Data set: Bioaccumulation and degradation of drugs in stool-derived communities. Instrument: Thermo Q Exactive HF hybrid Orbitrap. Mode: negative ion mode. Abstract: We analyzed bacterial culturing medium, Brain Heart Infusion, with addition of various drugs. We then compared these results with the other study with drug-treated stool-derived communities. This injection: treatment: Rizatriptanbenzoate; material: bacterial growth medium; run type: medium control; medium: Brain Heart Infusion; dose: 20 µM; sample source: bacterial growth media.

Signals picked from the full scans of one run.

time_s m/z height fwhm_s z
41 257.819 2.0e5 7 -
41 112.971 1.5e5 7 -
41 185.865 1.3e5 6 -
41 168.886 1.0e6 6 -
41 290.869 8.1e5 4 -
41 207.918 5.7e5 5 -
41 245.895 4.7e5 4 -
41 103.919 3.2e5 5 -
41 195.953 3.0e5 5 -
41 121.076 3.0e5 3 -
41 213.916 2.7e5 5 -
41 162.939 2.4e5 5 -
41 141.055 2.1e5 5 -
41 163.928 1.7e5 5 -
41 308.966 1.6e5 5 -
41 63.992 1.5e5 6 -
41 114.055 9.6e5 8 -
41 102.985 6.0e5 4 -
41 240.902 2.8e5 4 -
41 293.097 1.7e5 6 -
41 149.912 1.6e5 5 -
41 231.943 1.6e5 4 -
41 60.474 1.4e5 5 -
42 124.040 1.3e6 6 -
42 239.067 1.1e6 2 -
42 149.027 9.9e5 6 -
42 337.993 4.4e5 5 -
42 232.028 4.2e5 5 -
42 170.884 3.1e5 5 -
42 349.116 2.7e5 5 -
42 184.007 2.5e5 9 -
42 388.136 2.3e5 5 -
42 351.918 2.0e5 5 -
42 60.475 1.6e5 5 -
42 364.137 1.5e5 5 -
42 419.179 1.5e5 3 -
42 193.910 1.4e5 4 -
42 419.215 1.3e5 4 -
42 368.219 1.3e5 12 -
42 248.922 1.2e6 6 -
42 130.050 6.9e5 1 -
42 320.110 4.5e5 6 -
42 221.078 4.1e5 4 -
42 153.019 3.0e5 4 -
42 272.076 2.1e5 3 -
42 387.027 1.3e5 4 -
43 375.189 6.8e5 6 1
43 269.078 3.4e5 5 -
43 278.068 2.8e5 5 -
43 255.062 2.4e5 3 -
43 306.094 1.5e5 5 -
43 368.146 1.4e5 5 -
43 590.247 1.4e5 6 -
43 103.020 1.4e5 4 -
43 253.047 1.3e5 4 -
43 265.104 8.8e5 5 1
43 190.050 7.1e5 5 -
43 168.041 5.9e5 3 -
43 306.131 5.0e5 7 1
43 417.199 2.3e5 3 -
43 227.140 2.1e5 9 -
43 352.118 2.0e5 4 -
43 362.157 2.0e5 5 -
43 255.822 1.9e5 7 -
43 299.089 1.7e5 5 -
43 343.126 1.7e5 3 -
43 349.902 1.7e5 3 -
43 243.060 1.7e5 6 -
43 355.020 1.6e5 10 -
43 207.062 1.5e5 2 -
43 103.058 1.4e5 5 -
43 385.993 1.4e5 4 -
44 187.042 1.5e6 2 -
44 128.017 8.2e5 4 -
44 157.011 5.4e5 3 -
44 186.045 3.8e5 2 -
44 405.199 2.8e5 4 -
44 144.959 2.7e5 2 -
44 171.946 2.3e5 3 -
44 256.065 2.3e5 4 -
44 102.055 2.2e5 3 -
44 126.055 2.0e5 6 -
44 280.130 1.7e5 4 -
44 360.142 1.6e5 5 -
44 232.975 1.5e5 2 -
44 233.947 1.5e5 2 -
44 174.002 1.5e5 2 -
44 363.028 1.5e5 3 -
44 100.076 1.4e5 2 -
44 188.949 1.0e6 3 -
44 216.056 6.6e5 3 -
44 292.115 4.2e5 3 -
44 320.074 3.9e5 3 -
44 104.043 3.3e5 5 -
44 179.002 2.9e5 5 -
44 112.040 2.3e5 8 -
44 290.009 2.0e5 5 -
44 91.028 1.5e5 3 -
44 321.018 1.3e5 20 -
44 139.003 1.3e5 6 -
